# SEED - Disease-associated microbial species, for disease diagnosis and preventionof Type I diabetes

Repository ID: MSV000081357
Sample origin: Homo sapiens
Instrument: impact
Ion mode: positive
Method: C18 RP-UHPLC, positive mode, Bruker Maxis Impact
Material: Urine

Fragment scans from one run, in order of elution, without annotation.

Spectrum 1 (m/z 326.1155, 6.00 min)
303.0767[5]; 225.0663[12]; 200.0538[5]; 199.0505[16]; 181.0377[5]; 150.0663[9]; 149.0634[100]; 106.0396[7]; 105.0360[79]; 95.0508[5]

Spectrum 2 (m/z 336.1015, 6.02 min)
285.0708[9]; 267.0605[8]; 215.0277[67]; 197.0170[45]; 179.0058[30]; 160.9948[12]; 150.0664[13]; 149.0633[85]; 106.0395[9]; 105.0359[100]

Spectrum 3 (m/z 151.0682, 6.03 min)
149.0631[16]; 106.0406[13]; 105.0379[100]; 96.0545[3]; 95.0511[37]; 78.0434[3]; 77.0405[29]

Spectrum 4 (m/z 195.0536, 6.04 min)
179.0070[67]; 160.9939[17]; 135.0467[19]; 107.0526[13]; 105.0371[100]; 95.0502[20]; 91.0568[7]; 77.0414[25]

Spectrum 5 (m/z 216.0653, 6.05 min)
198.0179[3]; 197.0169[88]; 184.0064[3]; 179.0054[56]; 160.9948[23]; 117.0024[5]; 106.0416[4]; 105.0364[100]; 95.0513[15]; 77.0404[13]

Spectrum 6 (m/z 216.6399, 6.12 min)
215.0272[100]; 197.0163[58]; 189.0449[11]; 179.0047[51]; 160.9962[17]; 153.0260[7]; 105.0359[61]; 105.0120[7]; 95.0517[11]; 77.0406[13]

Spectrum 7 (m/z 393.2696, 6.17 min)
393.2682[100]; 391.2460[35]; 373.2346[57]; 371.2156[10]; 355.2204[46]; 337.2108[11]; 263.0845[10]; 261.1054[8]; 247.0924[12]; 245.0770[10]

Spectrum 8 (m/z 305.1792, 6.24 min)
305.1794[100]; 288.2000[16]; 260.2115[10]; 245.0737[12]; 233.0740[9]; 229.0788[9]; 215.0299[9]; 165.0947[17]; 159.0371[8]; 123.0837[8]

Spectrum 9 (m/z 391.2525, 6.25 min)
391.2547[100]; 389.2335[11]; 367.1872[8]; 349.1763[5]; 263.0880[4]; 247.0897[10]; 245.0764[13]; 233.0716[16]; 231.0963[5]; 229.0804[7]

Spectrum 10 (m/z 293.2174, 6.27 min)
293.2162[53]; 291.1958[12]; 249.0688[13]; 233.0796[11]; 193.0065[13]; 165.1313[17]; 151.1151[100]; 131.0880[12]; 95.0512[22]; 81.0728[11]

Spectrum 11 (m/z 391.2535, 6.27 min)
391.2531[100]; 389.2582[9]; 247.0923[7]; 245.0711[7]; 233.0727[11]; 229.0810[5]; 215.0655[7]; 149.0636[4]; 131.0888[5]; 95.0869[6]

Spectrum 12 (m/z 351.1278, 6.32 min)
351.1281[100]; 349.2400[8]; 349.2068[10]; 329.2067[11]; 311.1988[10]; 277.1349[6]; 247.0888[7]; 233.0737[4]; 149.0612[4]; 105.0739[5]

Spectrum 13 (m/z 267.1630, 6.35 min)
267.1631[100]; 265.1472[14]; 249.1516[19]; 239.0866[6]; 215.0264[12]; 203.0638[6]; 197.0173[9]; 179.0048[6]; 155.1099[6]; 98.9866[9]

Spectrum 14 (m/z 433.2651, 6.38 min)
433.2651[100]; 431.2807[15]; 431.2544[15]; 424.1866[12]; 423.1825[38]; 406.1765[15]; 405.1696[56]; 387.1598[20]; 329.2090[9]; 311.1970[11]

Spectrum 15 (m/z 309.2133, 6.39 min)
263.2068[5]; 194.1299[9]; 193.1273[100]; 179.1110[15]; 166.0980[5]; 165.0945[54]; 151.1145[5]; 123.0476[15]; 107.0877[4]; 93.0719[5]

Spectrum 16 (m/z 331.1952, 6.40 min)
331.1950[65]; 329.2050[10]; 311.1973[7]; 245.0774[9]; 209.0739[9]; 150.0681[8]; 149.0625[100]; 128.1094[16]; 105.0362[42]; 95.0885[10]

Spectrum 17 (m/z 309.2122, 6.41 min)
263.2090[6]; 194.1305[14]; 193.1264[100]; 179.1095[20]; 166.0969[10]; 165.0948[93]; 123.0461[14]; 109.0317[7]; 107.0872[7]; 105.0355[11]

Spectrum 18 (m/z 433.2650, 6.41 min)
433.2637[100]; 431.2816[16]; 431.2488[19]; 423.1789[46]; 406.1773[17]; 405.1697[76]; 387.1616[29]; 369.1502[13]; 365.1726[15]; 331.2348[14]

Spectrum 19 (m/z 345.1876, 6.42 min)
345.1874[59]; 343.2313[100]; 289.1235[19]; 251.0954[4]; 233.0590[8]; 215.0500[4]; 209.0714[9]; 191.0606[6]; 163.0791[20]; 105.0354[32]

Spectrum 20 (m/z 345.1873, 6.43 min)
345.1871[15]; 343.2321[100]; 289.1246[6]; 233.0592[2]; 164.0821[2]; 163.0781[6]; 105.0350[12]

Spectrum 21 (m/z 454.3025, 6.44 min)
451.2965[5]; 423.1816[5]; 405.1662[11]; 387.1639[6]; 369.2071[5]; 314.2846[20]; 313.2812[100]; 282.2858[11]; 155.0137[17]; 98.9846[5]

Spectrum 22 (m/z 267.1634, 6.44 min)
267.1635[100]; 249.1499[25]; 228.9848[12]; 190.9667[27]; 179.0048[9]; 172.9548[23]; 154.9461[29]; 136.9346[15]; 98.9862[53]; 95.0890[8]

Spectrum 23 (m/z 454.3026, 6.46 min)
451.2889[5]; 423.1809[7]; 405.1699[8]; 314.2840[22]; 313.2811[100]; 283.2894[4]; 282.2868[18]; 173.0242[5]; 155.0147[13]; 95.0871[4]

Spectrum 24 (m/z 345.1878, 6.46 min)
345.1873[21]; 343.2322[100]; 289.1237[8]; 233.0612[2]; 163.0784[9]; 105.0358[12]

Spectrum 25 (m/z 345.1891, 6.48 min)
345.1904[3]; 343.2329[100]; 291.1042[3]; 289.1272[2]; 235.0388[2]; 163.0798[7]; 105.0357[10]

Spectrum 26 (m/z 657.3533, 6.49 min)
347.1675[4]; 345.2368[3]; 345.1897[2]; 344.2355[24]; 343.2325[100]; 338.1160[12]; 337.1122[57]

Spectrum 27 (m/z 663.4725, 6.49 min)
661.4181[3]; 365.1462[3]; 347.1671[8]; 345.2395[3]; 345.1944[2]; 344.2346[25]; 343.2328[100]; 338.1157[4]; 337.1125[14]

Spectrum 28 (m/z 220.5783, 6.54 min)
219.0188[5]; 217.0828[7]; 215.0283[100]; 197.0170[63]; 179.0059[41]; 160.9959[21]; 106.0390[7]; 105.0360[72]; 95.0522[12]; 77.0408[10]

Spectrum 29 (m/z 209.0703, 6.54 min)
203.0639[11]; 197.0175[55]; 189.0477[8]; 179.0053[16]; 160.9944[8]; 157.0204[7]; 149.0634[21]; 105.0358[100]; 95.0517[20]; 77.0406[8]

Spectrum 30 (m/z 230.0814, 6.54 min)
216.0309[5]; 215.0282[100]; 197.0172[66]; 179.0056[38]; 160.9955[16]; 117.0053[4]; 105.0361[69]; 95.0508[7]; 77.0407[5]; 56.9671[2]

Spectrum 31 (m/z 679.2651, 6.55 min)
367.1510[2]; 366.1474[16]; 365.1443[64]; 339.1185[2]; 338.1162[22]; 337.1125[100]; 335.2246[2]; 335.1953[2]

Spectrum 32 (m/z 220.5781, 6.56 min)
217.0806[7]; 216.0301[7]; 215.0275[100]; 197.0167[84]; 179.0051[46]; 160.9951[22]; 106.0411[8]; 105.0369[72]; 95.0508[12]; 77.0388[8]

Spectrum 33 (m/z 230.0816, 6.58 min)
216.0313[6]; 215.0278[100]; 198.0222[4]; 197.0170[67]; 179.0061[39]; 160.9937[14]; 106.0399[3]; 105.0366[66]; 95.0515[8]; 77.0404[4]

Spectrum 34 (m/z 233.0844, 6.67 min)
216.0325[12]; 215.0275[100]; 198.0183[6]; 197.0172[72]; 179.0057[37]; 160.9953[18]; 106.0395[9]; 105.0359[72]; 95.0511[9]; 77.0398[6]

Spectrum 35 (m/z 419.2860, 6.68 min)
419.2874[100]; 417.3151[14]; 417.2678[11]; 416.3150[26]; 355.2236[14]; 337.2112[44]; 311.1976[10]; 215.0305[9]; 163.0812[12]; 105.0355[25]

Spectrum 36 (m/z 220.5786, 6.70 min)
216.0312[8]; 215.0281[100]; 198.0217[4]; 197.0171[74]; 179.0056[48]; 160.9950[14]; 106.0396[5]; 105.0360[69]; 95.0518[13]; 77.0403[8]

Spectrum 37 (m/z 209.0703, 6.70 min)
199.0691[7]; 197.0165[65]; 193.0432[7]; 179.0075[41]; 160.9936[10]; 149.0647[10]; 117.0027[11]; 105.0363[100]; 95.0512[14]; 77.0394[11]

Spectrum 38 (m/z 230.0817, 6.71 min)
216.0304[3]; 215.0282[100]; 198.0207[3]; 197.0172[66]; 179.0067[42]; 160.9952[16]; 117.0033[3]; 105.0368[72]; 95.0509[11]; 77.0411[6]

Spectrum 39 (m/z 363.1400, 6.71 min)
243.1050[10]; 215.0281[27]; 197.0176[19]; 179.0064[9]; 164.0830[16]; 163.0796[51]; 160.9952[4]; 106.0394[14]; 105.0360[100]; 95.0510[3]

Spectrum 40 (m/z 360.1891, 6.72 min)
215.0282[16]; 197.0172[10]; 179.0062[6]; 164.0831[8]; 163.0797[99]; 160.9958[2]; 106.0395[7]; 105.0360[100]; 95.0523[2]

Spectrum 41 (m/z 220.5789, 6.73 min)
216.0323[8]; 215.0283[100]; 197.0180[78]; 179.0063[41]; 160.9959[20]; 117.0039[6]; 106.0397[6]; 105.0370[67]; 95.0513[11]; 77.0407[9]

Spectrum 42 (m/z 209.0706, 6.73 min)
203.0653[9]; 197.0173[64]; 189.0518[7]; 179.0066[34]; 160.9963[21]; 149.0626[7]; 117.0050[8]; 105.0364[100]; 95.0505[12]; 77.0401[11]

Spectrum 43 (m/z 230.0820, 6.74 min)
216.0319[4]; 215.0285[100]; 198.0205[3]; 197.0175[70]; 179.0067[36]; 160.9956[18]; 117.0040[4]; 105.0368[75]; 95.0517[11]; 77.0408[7]

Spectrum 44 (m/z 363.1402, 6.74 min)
243.1051[13]; 215.0285[29]; 197.0169[22]; 179.0060[11]; 164.0833[17]; 163.0799[52]; 160.9955[5]; 106.0398[14]; 105.0362[100]; 95.0510[4]

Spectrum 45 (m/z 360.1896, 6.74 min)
215.0279[18]; 197.0177[12]; 179.0062[7]; 164.0832[9]; 163.0798[99]; 160.9953[3]; 106.0396[8]; 105.0361[100]; 95.0511[2]

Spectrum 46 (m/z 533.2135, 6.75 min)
521.1605[30]; 504.1532[26]; 503.1499[82]; 400.1242[13]; 399.1216[52]; 381.1104[14]; 362.1371[74]; 301.1167[29]; 163.0798[100]; 105.0360[91]

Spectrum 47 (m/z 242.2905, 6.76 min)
216.0313[12]; 215.0285[100]; 198.0203[11]; 197.0171[67]; 179.0064[38]; 163.0803[7]; 160.9959[16]; 106.0400[7]; 105.0360[77]; 77.0397[8]

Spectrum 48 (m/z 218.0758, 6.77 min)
216.0315[9]; 215.0291[100]; 198.0206[8]; 197.0176[77]; 179.0058[34]; 160.9959[12]; 117.0042[8]; 105.0369[76]; 95.0501[14]; 77.0404[10]

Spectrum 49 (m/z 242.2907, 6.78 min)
242.2925[12]; 215.0279[100]; 197.0172[70]; 179.0049[41]; 163.0782[7]; 160.9961[20]; 106.0402[11]; 105.0368[71]; 95.0515[6]; 77.0418[6]

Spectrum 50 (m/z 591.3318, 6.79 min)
589.4042[2]; 467.2461[4]; 466.2452[11]; 304.1810[4]; 303.1773[18]; 302.1657[21]; 301.1623[100]; 181.1097[4]; 180.1065[38]; 124.0789[2]

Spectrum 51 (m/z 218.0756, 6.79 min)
215.0276[100]; 203.0639[10]; 197.0172[79]; 193.0429[8]; 179.0054[56]; 160.9952[20]; 117.0029[14]; 105.0364[73]; 95.0513[20]; 77.0412[9]

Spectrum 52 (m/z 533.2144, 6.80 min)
521.1603[34]; 504.1527[30]; 503.1492[87]; 399.1218[56]; 381.1101[15]; 362.1367[76]; 301.1178[30]; 215.0279[14]; 163.0796[100]; 105.0360[82]

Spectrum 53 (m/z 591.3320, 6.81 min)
589.4044[4]; 467.2483[3]; 466.2444[11]; 304.1806[4]; 303.1775[18]; 302.1654[21]; 301.1624[100]; 299.1463[3]; 181.1095[5]; 180.1067[35]

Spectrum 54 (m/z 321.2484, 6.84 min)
321.2469[75]; 319.2304[62]; 319.2012[100]; 299.1558[63]; 273.1439[90]; 259.1299[30]; 255.1339[31]; 128.9914[35]; 110.9789[34]; 105.0349[43]

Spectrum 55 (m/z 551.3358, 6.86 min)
551.3351[100]; 549.6641[35]; 549.3298[43]; 495.2694[5]; 451.2399[7]; 407.2127[5]; 247.2122[5]; 177.1165[5]; 133.0889[8]; 89.0622[7]

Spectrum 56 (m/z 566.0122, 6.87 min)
566.0113[100]; 564.3406[32]; 564.0056[39]; 563.4171[9]; 562.4122[6]; 451.2416[7]; 407.2145[7]; 247.2112[6]; 133.0896[10]; 89.0622[6]

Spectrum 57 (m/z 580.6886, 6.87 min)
580.6871[100]; 579.0165[28]; 578.8809[9]; 578.6821[31]; 578.3780[12]; 451.2411[7]; 407.2144[6]; 177.1167[5]; 133.0894[10]; 89.0624[6]

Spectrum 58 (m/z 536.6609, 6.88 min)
536.6603[100]; 534.9891[58]; 534.8529[19]; 534.6540[60]; 534.3503[37]; 451.2400[9]; 337.2138[8]; 247.2121[7]; 133.0894[10]; 89.0617[9]

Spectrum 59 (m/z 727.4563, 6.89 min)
727.4561[100]; 725.4588[2]; 724.9539[3]; 724.4475[4]; 291.2408[3]; 247.2134[3]; 177.1175[3]; 144.0818[3]; 133.0898[5]; 89.0618[3]

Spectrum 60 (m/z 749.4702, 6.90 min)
749.4702[100]; 747.4761[2]; 746.9651[3]; 746.4596[4]; 291.2405[3]; 247.2130[4]; 177.1179[3]; 166.0956[3]; 144.0817[3]; 133.0895[5]

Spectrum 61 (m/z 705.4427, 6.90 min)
705.4426[100]; 702.9371[4]; 702.4331[4]; 451.2445[2]; 365.1470[3]; 291.2403[2]; 247.2129[3]; 177.1185[2]; 144.0816[2]; 133.0894[4]

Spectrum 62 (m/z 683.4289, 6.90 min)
683.4286[100]; 681.4258[2]; 680.9225[4]; 680.4186[5]; 291.2416[2]; 247.2131[3]; 177.1178[2]; 144.0819[2]; 133.0898[4]; 89.0624[2]

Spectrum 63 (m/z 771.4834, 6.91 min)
771.4843[100]; 768.9818[4]; 768.4757[4]; 291.2410[3]; 247.2137[4]; 177.1181[3]; 166.0959[3]; 144.0818[3]; 133.0900[6]; 89.0621[3]

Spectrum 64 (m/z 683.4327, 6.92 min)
683.4329[100]; 681.4299[2]; 680.9260[4]; 680.4237[5]; 451.2459[2]; 291.2425[2]; 247.2151[3]; 177.1189[2]; 133.0910[4]; 89.0627[3]

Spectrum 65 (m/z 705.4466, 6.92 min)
705.4463[100]; 703.4421[2]; 702.9399[3]; 702.4367[5]; 291.2430[2]; 247.2145[3]; 166.0967[2]; 144.0819[2]; 133.0904[4]; 89.0629[2]

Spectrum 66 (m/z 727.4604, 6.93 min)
727.4599[100]; 724.9567[3]; 724.4521[4]; 451.2455[2]; 291.2418[3]; 247.2145[3]; 177.1190[2]; 166.0960[2]; 144.0824[3]; 133.0906[4]

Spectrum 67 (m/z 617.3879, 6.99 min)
617.3880[100]; 615.3840[3]; 614.8820[5]; 614.3786[6]; 320.2383[2]; 319.2338[10]; 247.2125[2]; 144.0813[2]; 133.0905[3]; 89.0621[2]

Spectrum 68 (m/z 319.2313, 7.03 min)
319.2318[100]; 317.2104[13]; 263.0872[5]; 245.0742[15]; 203.0623[5]; 197.0172[6]; 183.1388[8]; 153.0224[5]; 151.0702[5]; 95.0889[8]

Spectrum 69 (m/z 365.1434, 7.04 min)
365.1427[100]; 363.2561[8]; 357.2378[5]; 353.2076[7]; 243.1062[8]; 215.0268[5]; 149.1309[4]; 109.1043[4]; 105.0355[4]; 89.0611[5]

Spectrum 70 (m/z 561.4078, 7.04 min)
561.4084[100]; 559.3514[1]; 133.0892[1]

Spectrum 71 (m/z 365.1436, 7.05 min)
365.1439[100]; 363.2704[3]; 353.2106[4]; 251.0885[4]; 243.1049[8]; 233.0757[6]; 215.0258[3]; 207.0587[3]; 105.0363[6]; 89.0601[4]

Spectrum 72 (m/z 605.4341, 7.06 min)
605.4348[100]; 603.3846[2]; 603.2247[1]; 602.2186[2]; 365.1451[1]; 319.2309[1]; 307.2310[1]; 177.1167[1]; 133.0887[1]

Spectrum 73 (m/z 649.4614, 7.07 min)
649.4620[100]; 647.4068[3]; 646.9022[2]; 646.3994[3]; 371.2212[1]; 369.1798[1]; 353.2083[1]; 338.1148[2]; 337.1118[13]; 133.0888[1]

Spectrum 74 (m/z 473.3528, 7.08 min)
473.3541[100]; 471.3029[1]; 449.2656[1]; 133.0897[1]

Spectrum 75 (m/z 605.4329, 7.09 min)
605.4337[100]; 603.3784[3]; 603.2250[1]; 602.8767[1]; 602.3755[3]; 602.2178[3]; 371.2174[1]; 319.2302[1]; 133.0883[1]; 89.0615[1]

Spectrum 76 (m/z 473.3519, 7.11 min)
473.3539[100]; 471.3356[1]; 471.3003[1]; 470.2503[1]; 165.0952[1]; 89.0614[1]

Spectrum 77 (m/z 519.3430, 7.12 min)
519.3431[64]; 517.3809[100]; 516.8344[3]; 516.3348[5]

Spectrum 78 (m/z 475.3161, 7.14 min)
475.3158[71]; 473.3538[100]; 472.8096[7]; 472.3079[11]; 165.0951[2]

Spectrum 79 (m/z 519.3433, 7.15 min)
519.3430[100]; 517.3810[49]; 516.8364[6]; 516.3341[9]; 177.1164[1]; 144.0800[2]; 133.0887[2]; 89.0612[2]

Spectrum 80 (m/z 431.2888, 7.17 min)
431.2886[36]; 429.3272[100]; 428.7823[22]; 428.2807[23]; 406.2687[2]; 277.1019[3]; 271.2107[4]; 251.0844[4]; 161.1356[3]; 133.0875[3]

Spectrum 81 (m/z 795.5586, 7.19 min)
795.5592[100]; 793.5427[2]

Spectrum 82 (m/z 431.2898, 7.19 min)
431.2890[63]; 429.3269[100]; 428.7820[38]; 428.2807[41]; 406.2665[4]; 289.2221[6]; 277.1019[6]; 271.2112[8]; 251.0872[6]; 207.0571[4]

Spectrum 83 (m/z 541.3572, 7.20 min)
541.3573[100]; 539.3550[3]; 538.8505[5]; 538.3480[8]; 333.1955[1]; 289.1692[1]; 177.1160[1]; 144.0801[1]; 133.0890[3]; 89.0611[3]

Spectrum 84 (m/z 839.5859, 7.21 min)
839.5858[100]; 837.5701[1]

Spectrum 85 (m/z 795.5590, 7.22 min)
795.5593[100]; 793.5420[1]; 337.1121[1]

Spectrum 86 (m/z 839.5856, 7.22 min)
839.5861[100]; 837.5694[1]; 133.0885[1]

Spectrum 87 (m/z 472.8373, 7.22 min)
471.3336[55]; 450.7980[35]; 450.2958[71]; 277.1019[59]; 251.0860[61]; 177.1154[48]; 144.0812[35]; 133.0893[100]; 89.0623[90]; 85.1035[42]

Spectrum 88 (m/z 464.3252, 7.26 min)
439.2726[41]; 433.1997[28]; 415.1886[29]; 333.1960[18]; 277.1005[21]; 251.0858[31]; 177.1152[30]; 165.0941[40]; 133.0885[100]; 89.0614[80]

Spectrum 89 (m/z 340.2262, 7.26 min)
340.2260[100]; 321.1292[10]; 318.2115[12]; 277.1004[18]; 251.0848[24]; 233.0739[17]; 227.1101[8]; 207.0584[19]; 181.0421[8]; 161.0691[9]

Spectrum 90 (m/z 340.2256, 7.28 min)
340.2260[100]; 318.2119[14]; 277.1023[19]; 251.0855[25]; 233.0749[23]; 207.0592[21]; 189.0476[9]; 183.0819[8]; 163.0786[10]; 161.0686[11]

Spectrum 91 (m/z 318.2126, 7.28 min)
318.2131[100]; 296.1989[14]; 277.1033[33]; 251.0851[40]; 233.0750[26]; 207.0588[28]; 205.0967[11]; 183.0813[12]; 163.0318[11]; 161.0688[18]

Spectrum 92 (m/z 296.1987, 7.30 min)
296.1994[100]; 277.1011[34]; 251.0859[60]; 233.0743[35]; 207.0582[50]; 205.0952[21]; 183.0817[19]; 181.0421[27]; 163.0311[31]; 161.0678[32]

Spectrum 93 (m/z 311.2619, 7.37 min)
311.2626[100]; 239.1612[7]; 215.0272[5]; 181.0965[5]; 169.1268[6]; 149.0622[44]; 133.1028[6]; 105.0344[22]

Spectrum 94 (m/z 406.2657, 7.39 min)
406.2660[100]; 384.2553[10]; 365.1565[3]; 321.1256[5]; 277.1014[11]; 251.0843[18]; 233.0737[7]; 207.0580[9]; 163.0312[4]; 161.0679[4]

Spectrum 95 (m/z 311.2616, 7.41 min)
311.2618[100]; 263.1184[6]; 239.1611[11]; 181.1049[6]; 159.1191[5]; 149.0625[46]; 133.1025[6]; 107.0881[7]; 105.0347[19]; 95.0866[9]

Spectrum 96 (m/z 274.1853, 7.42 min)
274.1847[68]; 251.0846[87]; 233.0752[38]; 207.0569[100]; 189.0456[29]; 183.0816[65]; 181.0426[51]; 163.0298[69]; 161.0682[66]; 139.0545[25]

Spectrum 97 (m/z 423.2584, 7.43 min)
355.2219[3]; 274.1860[2]; 237.0576[5]; 199.0038[15]; 181.9975[5]; 180.9933[100]; 162.9827[36]; 152.9980[46]; 134.9866[12]; 89.0613[3]

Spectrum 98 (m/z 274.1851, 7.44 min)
274.1855[83]; 251.0847[100]; 233.0737[46]; 228.9825[68]; 210.9720[62]; 207.0578[85]; 183.0820[69]; 181.0413[49]; 163.0308[74]; 161.0687[73]

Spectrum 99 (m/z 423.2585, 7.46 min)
355.2219[2]; 274.1854[3]; 237.0585[5]; 199.0040[15]; 181.9967[4]; 180.9935[100]; 162.9828[34]; 152.9980[47]; 134.9869[12]; 89.0614[4]

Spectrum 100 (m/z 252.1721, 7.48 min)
233.0743[44]; 228.9809[27]; 207.0580[100]; 189.0477[30]; 181.0427[47]; 163.0318[80]; 161.0681[94]; 145.0200[41]; 139.0543[27]; 126.0471[34]
